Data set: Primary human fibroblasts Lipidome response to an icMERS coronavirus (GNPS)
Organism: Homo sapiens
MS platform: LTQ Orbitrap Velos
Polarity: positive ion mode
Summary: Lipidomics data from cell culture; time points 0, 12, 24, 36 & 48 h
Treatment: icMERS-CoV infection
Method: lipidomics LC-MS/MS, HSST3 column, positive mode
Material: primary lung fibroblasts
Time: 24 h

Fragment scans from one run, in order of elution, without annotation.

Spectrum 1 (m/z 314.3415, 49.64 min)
296.3689 : 1.00; 297.2841 : 0.05

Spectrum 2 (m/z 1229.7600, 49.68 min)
309.3267 : 0.45; 310.2560 : 0.29; 361.3060 : 0.35; 691.4601 : 0.24; 727.9363 : 0.30; 770.7014 : 0.25; 787.9512 : 0.24; 868.6211 : 0.20; 881.7195 : 0.28; 883.8239 : 0.17; 887.8722 : 0.25; 909.7054 : 0.20; 916.1364 : 0.45; 938.7345 : 0.63; 1008.6694 : 0.18; 1169.9916 : 0.36; 1171.3402 : 0.38; 1211.9623 : 1.00

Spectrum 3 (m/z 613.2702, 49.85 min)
239.1831 : 0.32; 327.2672 : 0.12; 339.9842 : 0.18; 594.7261 : 0.04; 596.2277 : 1.00

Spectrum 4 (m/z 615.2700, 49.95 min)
239.2426 : 0.17; 240.1936 : 0.05; 241.3012 : 0.06; 327.3101 : 0.16; 329.4026 : 0.04; 340.0140 : 0.05; 341.1370 : 0.03; 342.0892 : 0.11; 596.5802 : 0.07; 598.1987 : 1.00

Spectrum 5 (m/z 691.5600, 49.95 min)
184.0727 : 1.00; 185.0762 : 0.28; 186.0769 : 0.11

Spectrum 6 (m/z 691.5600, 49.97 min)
184.0207 : 1.00; 184.9930 : 0.34; 185.9819 : 0.13; 672.7354 : 0.05; 673.6346 : 0.22

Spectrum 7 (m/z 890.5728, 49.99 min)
566.6677 : 0.08; 599.4406 : 0.08; 623.7279 : 0.09; 624.6453 : 1.00; 628.7144 : 0.17; 629.7946 : 0.11; 630.7874 : 0.23; 803.7274 : 0.12; 805.7795 : 0.13; 814.7736 : 0.11; 818.8103 : 0.07; 830.8844 : 0.18; 832.6401 : 0.18; 858.7172 : 0.93; 859.9459 : 0.12; 872.7518 : 0.62; 873.7095 : 0.19; 875.4337 : 0.08

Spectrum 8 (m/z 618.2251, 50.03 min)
307.2239 : 0.05; 515.5729 : 0.08; 520.7595 : 0.07; 544.5253 : 0.11; 557.6232 : 0.07; 558.6353 : 0.09; 559.7090 : 0.07; 560.6249 : 0.07; 561.6892 : 0.07; 571.6783 : 0.10; 583.6727 : 0.06; 585.6393 : 0.07; 586.7352 : 0.06; 599.7408 : 0.74; 600.6255 : 1.00; 601.6163 : 0.11

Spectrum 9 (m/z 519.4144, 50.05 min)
151.1825 : 0.04; 265.3057 : 0.03; 309.3621 : 0.05; 407.4544 : 0.03; 431.3486 : 0.04; 459.4720 : 0.04; 461.4393 : 0.06; 463.4236 : 0.13; 473.5747 : 0.06; 474.5747 : 0.08; 475.5403 : 0.04; 477.4984 : 0.09; 483.5869 : 0.07; 487.5154 : 0.08; 500.5886 : 0.06; 501.5193 : 1.00; 502.5149 : 0.14; 503.2562 : 0.04

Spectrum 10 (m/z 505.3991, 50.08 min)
123.1066 : 0.03; 283.1900 : 0.03; 305.3242 : 0.03; 377.3680 : 0.04; 389.3734 : 0.06; 403.4530 : 0.06; 407.2996 : 0.08; 416.7959 : 0.05; 431.5086 : 0.09; 445.3398 : 0.08; 449.5140 : 0.07; 459.4510 : 0.05; 463.4950 : 0.03; 469.4877 : 0.10; 477.4793 : 0.04; 487.5114 : 1.00; 488.3906 : 0.18; 497.0105 : 0.05

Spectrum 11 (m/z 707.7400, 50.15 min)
184.0727 : 1.00; 185.0763 : 0.33; 186.0769 : 0.26; 187.0803 : 0.04

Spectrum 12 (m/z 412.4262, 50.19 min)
113.0479 : 0.04; 123.1033 : 0.05; 167.1317 : 0.04; 191.2310 : 0.03; 230.0889 : 0.03; 301.1835 : 0.26; 342.3886 : 0.22; 352.4088 : 0.09; 353.3607 : 0.04; 356.4361 : 0.06; 366.4301 : 0.19; 368.4287 : 0.06; 376.3318 : 0.11; 377.4187 : 0.50; 384.4720 : 0.03; 392.0901 : 0.03; 394.4044 : 1.00; 395.3828 : 0.56

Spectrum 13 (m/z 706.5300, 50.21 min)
184.0727 : 1.00; 185.0763 : 0.24; 186.0769 : 0.11

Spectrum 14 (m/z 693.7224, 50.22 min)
184.0727 : 1.00; 185.0763 : 0.18; 186.0770 : 0.06; 340.3563 : 0.02; 354.3717 : 0.11

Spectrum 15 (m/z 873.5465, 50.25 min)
95.0849 : 0.06; 106.8946 : 0.04; 184.0727 : 1.00; 185.0757 : 0.09; 227.2001 : 0.08; 255.2298 : 0.05; 269.2253 : 0.09; 283.0180 : 0.36; 284.0222 : 0.12; 285.0234 : 0.07; 287.2360 : 0.11; 290.0780 : 0.12; 305.2467 : 0.05; 327.2878 : 0.25; 343.2607 : 0.09; 591.5228 : 0.08; 613.5123 : 0.07; 701.8420 : 0.04

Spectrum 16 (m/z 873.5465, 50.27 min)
269.2825 : 0.03; 327.3208 : 0.06; 343.3090 : 0.06; 603.2180 : 0.02; 613.6113 : 1.00; 614.6661 : 0.02; 688.7236 : 0.11; 786.5470 : 0.02; 788.7400 : 0.02; 813.6840 : 0.04; 814.7396 : 0.02; 837.6981 : 0.02; 841.6790 : 0.02; 854.9763 : 0.02; 855.7284 : 0.12; 856.8794 : 0.05

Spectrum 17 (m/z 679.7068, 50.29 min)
184.0727 : 1.00; 185.0762 : 0.17; 340.3562 : 0.40

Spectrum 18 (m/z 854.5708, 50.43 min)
184.1014 : 1.00; 283.3528 : 0.03; 524.5079 : 0.03; 552.7220 : 0.04; 570.5581 : 0.03; 599.6367 : 0.03; 767.6511 : 0.47; 768.4363 : 0.02; 795.0127 : 0.08; 795.7146 : 0.04; 796.8523 : 0.03; 822.7018 : 0.03; 836.6732 : 0.13; 837.6351 : 0.15

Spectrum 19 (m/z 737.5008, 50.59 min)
95.0854 : 0.02; 171.1373 : 0.03; 184.0726 : 1.00; 185.0763 : 0.13; 227.2000 : 0.03; 255.2313 : 0.02; 311.2928 : 0.03; 312.2962 : 0.03; 596.4733 : 0.14; 737.5045 : 0.03

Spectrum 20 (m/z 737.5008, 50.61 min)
184.0717 : 0.18; 185.1324 : 0.02; 552.6125 : 0.13; 595.6119 : 0.07; 596.5720 : 1.00; 677.6619 : 0.03; 678.6420 : 0.06; 719.7250 : 0.09; 720.6830 : 0.03

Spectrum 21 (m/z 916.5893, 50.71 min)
287.0386 : 0.12; 309.3495 : 0.18; 310.2211 : 0.30; 311.3810 : 0.06; 469.4201 : 0.11; 470.4230 : 0.09; 607.5268 : 0.08; 625.7047 : 0.10; 649.6327 : 0.27; 650.6208 : 1.00; 676.4672 : 0.12; 803.8267 : 0.06; 843.4728 : 0.12; 856.9767 : 0.08; 857.6255 : 0.17; 858.8116 : 0.07; 884.7845 : 0.54; 899.0120 : 0.41

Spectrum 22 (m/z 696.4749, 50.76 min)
184.0727 : 0.62; 185.0763 : 0.25; 186.0771 : 0.40; 281.2467 : 0.23; 309.2777 : 0.43; 311.2938 : 0.26; 363.1707 : 0.45; 364.1736 : 0.47; 404.2043 : 0.29; 480.2397 : 0.48; 481.2428 : 0.49; 527.2537 : 0.32; 528.2573 : 1.00; 536.3008 : 0.26; 584.3187 : 0.27; 592.3571 : 0.34; 648.4169 : 0.27; 660.6365 : 0.30

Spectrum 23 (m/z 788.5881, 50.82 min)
184.0267 : 0.58; 184.9757 : 0.03; 504.4586 : 0.02; 601.6260 : 0.06; 602.6245 : 0.08; 603.6310 : 1.00; 604.5831 : 0.03; 605.5989 : 0.04; 647.6942 : 0.11; 703.6730 : 0.03; 728.7678 : 0.03; 729.5984 : 0.17; 730.6464 : 0.31; 732.5786 : 0.05; 770.7393 : 0.15; 771.7180 : 0.05

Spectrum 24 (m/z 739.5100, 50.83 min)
155.0100 : 0.04; 184.0728 : 1.00; 185.0764 : 0.12; 211.0352 : 0.03; 556.4387 : 0.03; 608.6667 : 0.02; 624.3874 : 0.03; 680.4383 : 0.03; 739.5203 : 0.11

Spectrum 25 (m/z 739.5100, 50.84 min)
184.0259 : 0.59; 185.1441 : 0.09; 265.2368 : 0.05; 303.2147 : 0.04; 475.4593 : 0.04; 555.6985 : 0.05; 556.5637 : 0.05; 597.5738 : 0.04; 598.6957 : 0.31; 603.7086 : 0.07; 608.7913 : 0.08; 624.6674 : 0.05; 627.6288 : 0.03; 679.5723 : 0.46; 680.5612 : 1.00; 681.6871 : 0.06; 721.6628 : 0.21; 722.6577 : 0.06

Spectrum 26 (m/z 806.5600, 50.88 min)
184.0147 : 1.00; 185.0123 : 0.29; 186.0327 : 0.11; 621.5941 : 0.03; 623.6489 : 0.02; 648.6448 : 0.02; 665.7146 : 0.13; 719.6200 : 0.06; 747.6544 : 0.06; 788.7974 : 0.07

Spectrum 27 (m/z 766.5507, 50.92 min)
184.0149 : 1.00; 184.7819 : 0.03; 336.3717 : 0.03; 372.3851 : 0.12; 373.3965 : 0.08; 583.5372 : 0.07; 624.6671 : 0.03; 625.6249 : 0.27; 672.8899 : 0.05; 678.6665 : 0.04; 679.5490 : 0.14; 690.8090 : 0.03; 703.7933 : 0.03; 706.4465 : 0.13; 707.4945 : 0.51; 708.6740 : 0.23; 748.7285 : 0.21; 749.6731 : 0.31

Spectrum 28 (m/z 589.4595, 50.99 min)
251.2823 : 0.05; 265.2160 : 0.05; 327.3191 : 0.07; 339.3970 : 0.08; 419.4907 : 0.05; 477.5411 : 0.07; 501.5941 : 0.09; 515.6758 : 0.11; 529.4244 : 0.16; 531.4927 : 0.47; 532.8789 : 0.06; 533.6234 : 0.10; 543.6737 : 0.07; 553.6163 : 0.06; 557.5789 : 0.08; 570.6008 : 0.15; 571.6262 : 1.00; 572.5513 : 0.07

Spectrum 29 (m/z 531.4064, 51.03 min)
111.0998 : 0.04; 167.1059 : 0.03; 185.1861 : 0.03; 273.1581 : 0.41; 291.2897 : 0.30; 345.2097 : 1.00; 363.2553 : 0.02; 475.4180 : 0.08; 513.4316 : 0.69

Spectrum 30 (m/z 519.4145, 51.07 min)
210.2013 : 0.04; 263.2823 : 0.05; 281.1649 : 0.04; 393.4807 : 0.03; 419.3601 : 0.04; 432.4582 : 0.04; 443.4164 : 0.05; 445.4702 : 0.03; 459.5125 : 0.08; 461.4565 : 0.09; 463.3867 : 0.08; 473.5383 : 0.06; 475.5099 : 0.03; 483.5701 : 0.06; 487.5122 : 0.08; 501.5524 : 1.00; 502.5157 : 0.10; 503.3045 : 0.03

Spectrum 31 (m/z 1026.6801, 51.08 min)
255.3044 : 0.07; 283.3047 : 0.11; 495.3726 : 0.05; 520.6897 : 0.21; 521.6437 : 0.11; 522.5917 : 0.16; 528.2560 : 0.06; 539.8000 : 0.07; 540.5552 : 0.09; 684.4498 : 0.06; 846.7688 : 0.06; 864.9271 : 0.18; 903.7996 : 0.10; 952.8953 : 0.06; 990.9745 : 0.07; 994.9059 : 0.16; 1008.8657 : 1.00; 1009.8168 : 0.80

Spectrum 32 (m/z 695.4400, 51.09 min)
137.0957 : 0.02; 146.9812 : 0.03; 184.0728 : 1.00; 185.0764 : 0.33; 186.0771 : 0.24; 187.0808 : 0.02; 193.1577 : 0.07; 221.1529 : 0.46; 307.1084 : 0.04; 363.1708 : 0.65; 419.2334 : 0.59; 475.2959 : 0.17; 527.2535 : 0.02; 555.3221 : 0.06; 583.3171 : 0.10; 611.3845 : 0.05; 639.3791 : 0.17; 695.4419 : 0.12

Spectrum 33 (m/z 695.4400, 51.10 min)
184.0127 : 0.14; 185.0136 : 0.05; 336.3011 : 0.04; 363.1965 : 0.11; 419.2533 : 0.32; 475.3405 : 0.41; 537.3919 : 0.03; 565.3715 : 0.04; 570.5277 : 0.04; 583.5168 : 0.06; 593.4844 : 0.04; 611.4583 : 0.04; 621.4434 : 0.08; 639.4539 : 0.85; 647.5011 : 1.00; 648.1416 : 0.03; 661.5349 : 0.03; 677.5537 : 0.12

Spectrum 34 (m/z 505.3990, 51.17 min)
259.2402 : 0.03; 283.1075 : 0.07; 361.4446 : 0.03; 405.4735 : 0.03; 417.3489 : 0.04; 431.6532 : 0.04; 435.4594 : 0.03; 445.5438 : 0.05; 447.5095 : 0.05; 449.4784 : 0.13; 459.4444 : 0.04; 469.5376 : 0.06; 473.5756 : 0.03; 486.6791 : 0.07; 487.5541 : 1.00; 488.3750 : 0.11; 489.2353 : 0.03; 497.1176 : 0.06

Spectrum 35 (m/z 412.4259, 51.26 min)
300.2968 : 0.07; 301.2130 : 0.09; 366.3900 : 0.03; 367.4214 : 0.09; 370.4413 : 0.02; 383.4561 : 0.04; 394.4287 : 1.00; 395.4424 : 0.13

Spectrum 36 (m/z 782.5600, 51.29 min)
184.0447 : 1.00; 185.0502 : 0.26; 186.0727 : 0.08; 641.7456 : 0.05; 723.6127 : 0.11

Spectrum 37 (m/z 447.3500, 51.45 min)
85.1005 : 0.02; 141.1241 : 0.12; 289.1220 : 0.21; 307.2598 : 0.07; 343.0754 : 0.03; 431.1431 : 1.00; 432.0565 : 0.03

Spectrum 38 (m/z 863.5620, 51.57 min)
287.1284 : 0.09; 309.2850 : 0.05; 577.6688 : 0.66; 581.4812 : 0.22; 603.7238 : 0.23; 651.7675 : 0.08; 678.6107 : 1.00; 731.5532 : 0.11; 732.6453 : 0.35; 762.6694 : 0.05; 765.7333 : 0.06; 778.7662 : 0.11; 803.7167 : 0.07; 805.7264 : 0.08; 831.6904 : 0.23; 833.7261 : 0.07; 845.7380 : 0.44; 846.6237 : 0.07

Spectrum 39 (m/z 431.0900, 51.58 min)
98.9840 : 0.08; 149.0444 : 0.31; 150.0434 : 0.04; 151.0410 : 0.11; 167.0550 : 0.09; 169.0510 : 0.03; 201.1266 : 0.04; 225.0421 : 0.05; 227.0385 : 0.03; 326.9826 : 0.06; 341.0166 : 0.08; 342.0175 : 0.09; 343.0146 : 0.50; 344.9940 : 0.03; 359.0275 : 0.18; 360.0281 : 0.17; 361.0250 : 1.00; 431.0854 : 0.10

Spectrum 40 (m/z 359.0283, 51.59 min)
106.8911 : 0.43; 109.1012 : 0.37; 121.1009 : 0.68; 135.1164 : 0.40; 144.0653 : 0.32; 221.8793 : 0.36; 252.9877 : 0.38; 341.0037 : 1.00

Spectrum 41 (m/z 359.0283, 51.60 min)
123.1667 : 0.08; 177.1700 : 0.10; 185.1413 : 0.09; 191.2469 : 0.24; 205.1409 : 0.07; 225.1622 : 0.10; 233.2857 : 0.21; 285.3284 : 0.14; 296.2461 : 0.11; 302.2338 : 0.10; 303.2819 : 0.15; 313.2431 : 0.16; 315.3159 : 0.19; 317.2171 : 0.16; 331.3131 : 0.11; 340.3500 : 0.13; 341.2860 : 1.00; 342.2533 : 0.45

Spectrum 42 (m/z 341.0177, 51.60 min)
91.0573 : 0.02; 310.9680 : 0.01; 311.9664 : 0.01; 324.9863 : 0.34; 325.9861 : 0.28; 326.9651 : 0.01; 327.9648 : 0.01; 341.0174 : 1.00

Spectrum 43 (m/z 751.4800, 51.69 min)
184.0618 : 0.03; 610.5940 : 0.11; 647.5378 : 0.20; 705.5222 : 1.00

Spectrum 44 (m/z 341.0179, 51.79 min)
95.0935 : 0.04; 123.1321 : 0.03; 125.1296 : 0.03; 323.3054 : 0.07; 325.0277 : 1.00; 326.0497 : 0.10

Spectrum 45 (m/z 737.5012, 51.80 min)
125.0003 : 0.06; 170.1093 : 0.05; 184.0727 : 1.00; 185.0758 : 0.18; 237.8237 : 0.05; 251.0083 : 0.06; 266.8715 : 0.05; 325.9711 : 0.07; 327.1736 : 0.17; 341.0106 : 0.09; 381.1039 : 0.05; 450.0117 : 0.05; 493.2414 : 0.08; 526.0880 : 0.06; 549.3074 : 0.26; 564.9759 : 0.06; 605.3765 : 0.18; 639.4402 : 0.16

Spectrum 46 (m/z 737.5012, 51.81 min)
184.0284 : 0.08; 483.4413 : 0.04; 551.5684 : 0.05; 552.6517 : 0.46; 596.6106 : 0.24; 639.5015 : 0.37; 661.6317 : 0.04; 677.8981 : 0.07; 678.6646 : 0.23; 679.5273 : 1.00; 681.4449 : 0.04; 691.5127 : 0.04; 701.5521 : 0.04; 702.8193 : 0.04; 705.6207 : 0.04; 719.0245 : 0.03; 719.6686 : 0.25; 720.6907 : 0.09

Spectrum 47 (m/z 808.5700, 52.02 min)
184.0200 : 1.00; 185.0083 : 0.23; 186.0091 : 0.08; 262.0804 : 0.02; 537.2818 : 0.03; 621.5310 : 0.06; 623.6412 : 0.08; 648.5616 : 0.02; 649.5238 : 0.15; 650.4969 : 0.19; 666.5016 : 0.03; 678.5996 : 0.06; 694.5367 : 0.03; 762.7596 : 0.04; 790.8071 : 0.04

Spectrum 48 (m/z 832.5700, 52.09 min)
184.0318 : 1.00; 185.0217 : 0.25; 186.0780 : 0.07; 281.0850 : 0.07; 341.1151 : 0.02; 355.0874 : 0.21; 429.1547 : 0.03; 503.2483 : 0.04; 647.6844 : 0.02; 814.8972 : 0.09; 815.8269 : 0.03

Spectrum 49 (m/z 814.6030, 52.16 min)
184.0887 : 0.23; 283.3224 : 0.40; 284.1391 : 0.03; 627.6693 : 0.17; 628.7012 : 0.15; 629.6815 : 1.00; 630.6532 : 0.02; 671.8193 : 0.03; 672.6382 : 0.05; 673.6396 : 0.32; 738.7727 : 0.03; 754.2145 : 0.02; 755.6719 : 0.10; 756.6049 : 0.08; 782.7919 : 0.02; 796.7986 : 0.19; 797.8060 : 0.08

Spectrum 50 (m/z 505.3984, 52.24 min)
165.1381 : 0.03; 209.2354 : 0.03; 237.1862 : 0.03; 281.0961 : 0.05; 282.1070 : 0.04; 283.2614 : 0.03; 319.1873 : 0.03; 417.1929 : 0.05; 447.4625 : 0.09; 449.3839 : 0.06; 450.0301 : 0.02; 463.5237 : 0.05; 468.3522 : 0.02; 469.5559 : 0.12; 473.5274 : 0.19; 475.6511 : 0.18; 487.5354 : 1.00; 488.5360 : 0.08

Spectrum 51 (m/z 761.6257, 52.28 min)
183.9938 : 1.00; 185.1113 : 0.18; 186.0412 : 0.05; 281.0950 : 0.15; 283.2372 : 0.16; 284.1008 : 0.04; 355.1531 : 0.06; 432.2398 : 0.05; 504.3306 : 0.05; 505.2245 : 0.16; 506.1814 : 0.12; 576.6919 : 0.49; 607.6118 : 0.05; 685.5928 : 0.05; 703.6257 : 0.11; 725.7267 : 0.05; 743.8165 : 0.16; 744.6757 : 0.06

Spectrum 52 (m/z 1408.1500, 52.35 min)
685.6269 : 0.03; 686.6883 : 0.02; 703.6801 : 0.68; 704.6888 : 1.00; 705.6823 : 0.45; 717.7319 : 0.03; 718.7147 : 0.05; 719.7952 : 0.02; 886.8157 : 0.40; 887.7732 : 0.76; 888.7510 : 0.39

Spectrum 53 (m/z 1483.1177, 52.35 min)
703.6785 : 0.44; 717.6964 : 0.03; 780.6234 : 0.73; 794.6783 : 0.08; 963.6964 : 1.00; 964.4222 : 0.03

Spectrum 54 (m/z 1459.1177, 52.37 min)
685.7390 : 0.02; 703.6823 : 0.49; 717.7662 : 0.02; 756.6869 : 0.79; 770.7649 : 0.08; 859.7688 : 0.02; 939.7284 : 1.00; 940.5923 : 0.02

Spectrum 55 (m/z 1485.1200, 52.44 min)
686.7244 : 0.02; 703.6937 : 0.38; 704.7012 : 0.42; 705.6982 : 0.13; 717.7578 : 0.02; 718.7699 : 0.02; 780.6930 : 0.56; 781.7072 : 0.71; 782.6859 : 0.27; 794.7046 : 0.06; 795.7211 : 0.08; 796.7302 : 0.03; 963.7899 : 0.56; 964.7814 : 1.00; 965.7550 : 0.44

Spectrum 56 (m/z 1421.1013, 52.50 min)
685.7555 : 0.02; 703.6788 : 0.57; 717.6835 : 0.05; 718.6794 : 0.77; 732.6940 : 0.11; 886.8657 : 0.02; 901.6927 : 1.00; 902.4753 : 0.03

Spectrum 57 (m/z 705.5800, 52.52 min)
124.9995 : 0.03; 184.0728 : 1.00; 185.0763 : 0.27; 186.0770 : 0.11

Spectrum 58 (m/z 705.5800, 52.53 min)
184.0286 : 1.00; 185.0115 : 0.30; 186.0434 : 0.10; 686.6918 : 0.07; 687.6657 : 0.14

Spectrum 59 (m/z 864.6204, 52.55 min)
184.0835 : 0.06; 520.6783 : 0.06; 521.6136 : 0.04; 522.4946 : 0.08; 540.7325 : 0.07; 604.7575 : 0.03; 609.6387 : 0.05; 678.6409 : 0.03; 679.7076 : 1.00; 702.7634 : 0.06; 719.6931 : 0.03; 733.8412 : 0.07; 735.8260 : 0.03; 804.8872 : 0.05; 806.7576 : 0.23; 832.8660 : 0.06; 846.7645 : 0.61; 847.7811 : 0.08

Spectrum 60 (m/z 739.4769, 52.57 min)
124.9992 : 0.02; 184.0727 : 1.00; 185.0763 : 0.12; 283.2624 : 0.03; 311.2569 : 0.07; 312.2610 : 0.06; 598.4888 : 0.18; 647.4162 : 0.04

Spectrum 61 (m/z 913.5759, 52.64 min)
109.1011 : 0.05; 159.1154 : 0.05; 171.1156 : 0.05; 184.0726 : 1.00; 185.0760 : 0.07; 199.1467 : 0.07; 201.1618 : 0.06; 263.0770 : 0.05; 295.2395 : 0.14; 310.0791 : 0.19; 313.2513 : 0.28; 329.2480 : 0.05; 341.3040 : 0.40; 369.2776 : 0.73; 387.2873 : 0.10; 604.5336 : 0.05; 653.5469 : 0.32; 913.5854 : 0.04

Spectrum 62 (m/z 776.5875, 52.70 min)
184.0192 : 1.00; 309.3757 : 0.03; 310.2601 : 0.02; 577.5901 : 0.10; 590.6354 : 0.02; 591.6105 : 0.98; 593.5734 : 0.03; 635.6265 : 0.08; 717.4614 : 0.08; 718.6713 : 0.12; 758.6998 : 0.10; 759.6691 : 0.03

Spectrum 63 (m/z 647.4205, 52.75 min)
479.2337 : 0.07; 535.2959 : 0.55; 591.3585 : 1.00; 647.4206 : 0.91

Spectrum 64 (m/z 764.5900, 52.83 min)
184.0857 : 0.37; 577.6578 : 0.06; 578.6548 : 0.07; 579.6389 : 0.39; 623.6256 : 1.00; 706.6658 : 0.13; 746.6403 : 0.04

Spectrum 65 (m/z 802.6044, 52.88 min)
124.9995 : 0.02; 146.9812 : 0.47; 184.0727 : 1.00; 185.0762 : 0.02; 193.0363 : 0.10; 313.2722 : 0.05; 487.2200 : 0.03; 597.4857 : 0.15; 619.4675 : 0.84; 743.4588 : 0.13

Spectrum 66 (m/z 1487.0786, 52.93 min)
706.6641 : 0.91; 707.6518 : 0.28; 708.6797 : 0.07; 720.6964 : 0.14; 730.6550 : 0.10; 731.6855 : 0.10; 744.7507 : 0.19; 756.6602 : 0.10; 757.6799 : 0.13; 780.7167 : 0.26; 781.7128 : 0.40; 782.7012 : 1.00; 783.6901 : 0.06; 795.7240 : 0.06; 796.7040 : 0.14; 965.8136 : 0.08; 966.8096 : 0.06; 1429.3241 : 0.08

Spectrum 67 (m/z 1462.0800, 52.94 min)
704.7000 : 0.03; 705.8789 : 0.03; 706.6670 : 0.71; 718.6753 : 0.03; 720.6183 : 0.12; 730.6669 : 0.04; 731.6731 : 0.04; 732.7681 : 0.03; 744.6774 : 0.05; 756.6600 : 1.00; 757.7269 : 0.06; 758.7194 : 0.05; 770.6794 : 0.12; 889.7594 : 0.05; 939.7432 : 0.08; 940.7944 : 0.04; 941.7751 : 0.05; 1403.2379 : 0.05

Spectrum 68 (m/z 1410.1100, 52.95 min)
685.8191 : 0.02; 703.6951 : 0.57; 704.7024 : 0.52; 705.6986 : 0.03; 706.6844 : 0.80; 707.6658 : 0.53; 717.7820 : 0.02; 718.7175 : 0.04; 720.7700 : 0.08; 721.7014 : 0.07; 886.8085 : 0.02; 887.7496 : 0.02; 889.7374 : 1.00; 890.7496 : 0.86

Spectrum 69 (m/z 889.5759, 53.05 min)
184.0724 : 1.00; 188.1020 : 0.05; 233.0676 : 0.38; 247.0834 : 0.07; 257.1893 : 0.05; 263.0822 : 0.06; 265.0941 : 0.16; 289.2518 : 0.08; 298.9916 : 0.07; 341.3037 : 0.08; 345.2789 : 0.15; 459.1254 : 0.04; 589.6069 : 0.05; 629.5464 : 0.20; 753.9033 : 0.05; 774.1876 : 0.04; 806.1100 : 0.05; 809.4523 : 0.05

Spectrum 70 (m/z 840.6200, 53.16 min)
183.9685 : 0.08; 653.6492 : 0.13; 654.6526 : 0.17; 655.6700 : 1.00; 699.6344 : 0.03; 708.7047 : 0.02; 709.6469 : 0.05; 781.5933 : 0.05; 822.6637 : 0.04

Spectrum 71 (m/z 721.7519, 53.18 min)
184.0729 : 1.00; 185.0764 : 0.28; 186.0771 : 0.18; 187.0805 : 0.02; 198.0884 : 0.04; 385.2701 : 0.02; 386.2758 : 0.04

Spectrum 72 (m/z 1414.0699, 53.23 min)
706.6799 : 0.80; 707.6467 : 1.00; 708.6266 : 0.35; 720.6418 : 0.11; 721.6836 : 0.15; 722.6443 : 0.05; 889.8718 : 0.04; 890.7406 : 0.07; 891.8114 : 0.02; 1354.2876 : 0.04; 1355.1885 : 0.03

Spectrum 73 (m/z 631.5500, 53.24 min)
268.2734 : 0.13; 272.2734 : 0.18; 289.2616 : 0.18; 290.2428 : 0.24; 291.3358 : 0.10; 327.3718 : 0.09; 328.4057 : 0.14; 341.3873 : 0.11; 342.3908 : 0.13; 343.4117 : 0.11; 345.3893 : 0.46; 346.2878 : 1.00; 347.3096 : 0.54; 557.6244 : 0.28; 573.6516 : 0.19; 575.6699 : 0.16; 613.6416 : 0.87; 614.6375 : 0.09

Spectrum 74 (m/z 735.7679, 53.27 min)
184.0727 : 0.80; 185.0764 : 0.17; 186.0771 : 0.08; 368.3878 : 1.00
